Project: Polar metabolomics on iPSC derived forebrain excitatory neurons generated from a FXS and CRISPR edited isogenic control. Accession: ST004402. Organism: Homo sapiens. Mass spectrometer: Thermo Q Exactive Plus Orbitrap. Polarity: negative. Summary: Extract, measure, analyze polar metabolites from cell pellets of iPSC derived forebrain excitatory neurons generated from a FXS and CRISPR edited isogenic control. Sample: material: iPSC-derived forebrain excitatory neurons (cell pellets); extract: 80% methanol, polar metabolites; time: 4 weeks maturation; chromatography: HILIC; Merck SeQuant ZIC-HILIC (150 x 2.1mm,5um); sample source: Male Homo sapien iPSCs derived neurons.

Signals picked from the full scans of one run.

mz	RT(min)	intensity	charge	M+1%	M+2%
188.056	8.61	3.8e6	1	7	-
404.105	8.61	6.5e5	1	12	5
83.024	8.63	8.5e5	-	-	-
91.029	8.63	6.3e5	-	-	-
130.086	8.66	1.3e6	-	-	-
76.969	8.68	5.3e5	-	-	-
134.046	8.70	4.1e5	-	-	-
130.086	8.73	1.2e6	-	-	-
306.077	8.73	6.9e5	1	12	1
104.034	8.75	2.9e6	-	-	-
88.039	8.75	1.0e6	-	-	-
168.027	8.75	4.3e5	-	-	-
106.040	8.78	5.4e6	-	-	-
109.039	8.78	1.2e6	-	-	-
131.035	8.78	9.4e5	-	-	-
121.051	8.78	6.4e5	-	-	-
120.056	8.78	5.4e5	-	-	-
174.030	8.78	4.8e5	-	-	-
93.033	8.78	4.6e5	-	-	-
74.023	8.80	2.9e6	-	-	-
130.086	8.80	1.3e6	1	9	-
315.081	8.80	7.8e5	1	9	1
112.039	8.80	6.7e5	-	-	-
102.055	8.82	3.4e6	-	-	-
89.023	8.82	5.0e5	-	-	-
146.045	8.85	2.1e7	1	5	-
214.048	8.85	1.8e6	1	6	-
116.070	8.85	1.0e6	-	-	-
174.032	8.85	9.6e5	-	-	-
132.029	8.85	5.9e5	-	-	-
343.076	8.85	5.0e5	-	-	-
131.053	8.85	4.5e5	-	-	-
74.023	8.87	3.6e6	1	2	-
94.979	8.87	2.7e6	-	-	-
76.969	8.87	6.4e5	-	-	-
304.115	8.87	3.5e5	1	15	-
371.071	8.88	3.5e5	1	17	-
174.040	8.89	1.3e8	1	7	1
130.050	8.89	1.0e7	-	-	-
128.034	8.89	6.3e6	1	6	-
88.039	8.89	3.4e6	-	-	-
114.018	8.89	2.8e6	1	4	-
156.029	8.89	1.6e6	1	8	-
115.002	8.89	1.2e6	1	4	-
175.037	8.89	4.9e5	-	-	-
107.035	8.92	1.8e6	-	-	-
132.056	8.92	7.1e5	-	-	-
131.035	8.92	4.5e5	-	-	-
78.958	8.94	1.6e6	-	-	-
174.033	8.94	7.3e5	-	-	-
174.034	8.97	6.3e5	-	-	-
130.086	8.99	1.3e6	-	-	-
116.070	8.99	9.1e5	-	-	-
118.050	8.99	4.8e5	-	-	-
80.964	8.99	3.4e5	-	-	-
78.958	9.01	2.0e6	-	-	-
244.059	9.01	1.3e6	1	9	2
114.055	9.01	1.2e6	-	-	-
160.061	9.01	8.3e5	1	7	-
132.029	9.04	2.1e7	-	-	-
106.040	9.04	5.1e6	-	-	-
96.968	9.04	3.6e6	-	-	-
88.039	9.04	3.3e6	1	4	-
107.035	9.04	3.1e6	1	4	-
182.058	9.04	2.6e6	-	-	-
83.024	9.04	9.3e5	-	-	-
91.029	9.04	6.7e5	-	-	-
148.051	9.04	5.9e5	1	10	-
122.035	9.04	5.6e5	-	-	-
92.024	9.04	5.6e5	-	-	-
168.042	9.04	4.5e5	-	-	-
81.044	9.04	4.0e5	-	-	-
108.019	9.04	3.4e5	-	-	-
124.050	9.04	3.3e5	-	-	-
122.984	9.06	3.3e5	-	-	-
133.032	9.08	9.5e5	-	-	-
287.050	9.08	2.9e5	1	9	-
88.039	9.11	3.1e6	-	-	-
89.023	9.13	5.1e5	-	-	-
80.964	9.13	3.3e5	-	-	-
130.086	9.16	1.2e6	-	-	-
129.018	9.23	5.8e5	-	-	-
154.061	9.25	1.3e6	1	7	-
134.046	9.25	3.2e5	1	7	-
294.083	9.26	6.6e5	1	12	1
210.028	9.28	4.2e5	-	-	-
147.029	9.30	2.3e6	1	7	-
117.018	9.30	8.7e5	1	5	-
606.075	9.31	9.3e5	1	20	6
129.018	9.32	8.4e5	1	5	-
112.050	9.35	4.9e5	-	-	-
106.040	9.37	3.8e6	-	-	-
154.061	9.37	1.3e6	-	-	-
91.029	9.37	5.4e5	-	-	-
76.969	9.37	4.7e5	-	-	-
191.019	9.37	4.5e5	-	-	-
87.007	9.37	4.1e5	-	-	-
118.050	9.37	3.3e5	-	-	-
130.086	9.40	1.1e6	-	-	-
132.056	9.47	1.3e6	-	-	-
109.039	9.47	1.0e6	1	6	-
131.035	9.47	8.0e5	1	6	19
83.024	9.47	7.1e5	-	-	-
91.029	9.47	5.9e5	-	-	-
121.051	9.47	5.6e5	-	-	-
171.067	9.47	5.5e5	1	9	-
113.023	9.47	5.4e5	-	-	-
133.051	9.47	4.4e5	-	-	-
147.067	9.47	2.9e5	-	-	-
78.958	9.52	1.3e6	-	-	-
89.023	9.54	5.3e5	-	-	-
101.023	9.57	3.9e5	-	-	-
193.035	9.59	1.5e7	1	7	1
78.958	9.59	4.9e6	-	-	-
113.023	9.59	1.1e6	1	6	6
175.024	9.59	4.7e5	1	9	-
93.033	9.59	4.4e5	1	7	-
281.031	9.59	3.1e5	1	2	-
106.040	9.62	4.6e6	-	-	-
96.968	9.62	4.6e6	-	-	-
395.064	9.62	1.0e6	1	13	3
131.035	9.62	8.3e5	-	-	-
118.040	9.62	7.2e5	-	-	-
130.040	9.62	5.6e5	-	-	-
103.002	9.62	4.0e5	-	-	-
291.013	9.64	3.7e5	1	9	-
140.011	9.66	8.9e6	1	2	1
130.086	9.66	1.0e6	-	-	-
109.039	9.69	1.0e6	-	-	-
96.970	9.69	7.1e5	-	-	-
83.024	9.69	6.7e5	-	-	-
237.988	9.71	1.2e6	1	3	1
96.965	9.74	3.4e5	-	-	-
89.023	9.76	6.6e5	-	-	-
134.016	9.76	3.3e5	-	-	-
96.968	9.78	8.0e7	1	0	1
78.958	9.78	4.1e7	-	-	-
176.935	9.78	2.6e7	-	-	-
158.924	9.78	2.4e6	-	-	-
178.939	9.78	4.5e5	-	-	-
131.035	9.78	4.3e5	1	8	-
80.962	9.78	3.1e5	-	-	-
194.946	9.81	2.9e7	1	0	2
292.924	9.81	2.1e6	-	-	-
210.007	9.81	4.8e5	-	-	-
107.035	9.83	2.5e6	-	-	-
115.002	9.83	1.1e6	1	5	-
216.928	9.83	5.4e5	-	-	-
118.050	9.83	2.9e5	-	-	-
96.968	9.86	7.4e7	-	-	-
78.958	9.86	3.8e7	1	0	-
133.013	9.86	9.1e6	1	5	1
130.086	9.86	1.1e6	-	-	-
89.023	9.86	6.1e5	-	-	-
182.996	9.86	4.3e5	-	-	-
414.846	9.88	2.5e6	-	-	-
512.823	9.88	7.0e5	-	-	-
334.880	9.88	5.3e5	1	7	-
93.033	9.88	4.7e5	-	-	-
179.055	9.90	7.5e6	1	7	1
161.044	9.90	6.9e5	-	-	-
96.972	9.90	3.7e5	-	-	-
96.971	9.93	9.6e5	-	-	-
131.035	9.93	6.3e5	-	-	-
96.972	9.93	3.2e5	-	-	-
390.901	9.93	3.2e5	-	-	-
130.086	9.98	1.0e6	-	-	-
445.053	9.98	3.0e5	1	13	3
96.965	9.98	2.8e5	-	-	-
314.906	10.00	4.4e5	-	-	-
109.039	10.02	1.0e6	-	-	-
135.944	10.02	3.0e5	-	-	-
78.958	10.07	2.0e7	-	-	-
505.989	10.12	1.5e6	1	12	3
135.029	10.12	1.1e6	1	5	-
152.985	10.12	7.6e5	1	4	6
132.056	10.15	1.2e6	-	-	-
109.039	10.15	1.1e6	-	-	-
402.995	10.15	7.1e5	1	10	3
116.071	10.15	6.1e5	-	-	-
91.029	10.15	6.1e5	1	7	-
80.964	10.15	3.6e5	-	-	-
565.048	10.15	1.9e6	1	18	-
89.023	10.19	4.5e5	-	-	-
90.008	10.22	4.0e5	-	-	-
96.968	10.24	1.7e7	-	-	-
364.082	10.24	1.5e6	1	13	3
109.040	10.24	1.1e6	-	-	-
196.894	10.31	3.6e5	-	-	-
109.040	10.34	1.1e6	-	-	-
130.086	10.34	8.8e5	-	-	-
134.046	10.34	5.9e5	-	-	-
90.008	10.36	4.1e5	-	-	-
96.968	10.41	1.1e7	-	-	-
285.073	10.44	4.7e6	1	11	2
116.070	10.44	5.9e5	-	-	-
303.084	10.44	1.2e7	1	12	2
401.061	10.46	2.8e6	1	12	3
132.056	10.46	1.1e6	-	-	-
154.974	10.46	1.0e6	-	-	-
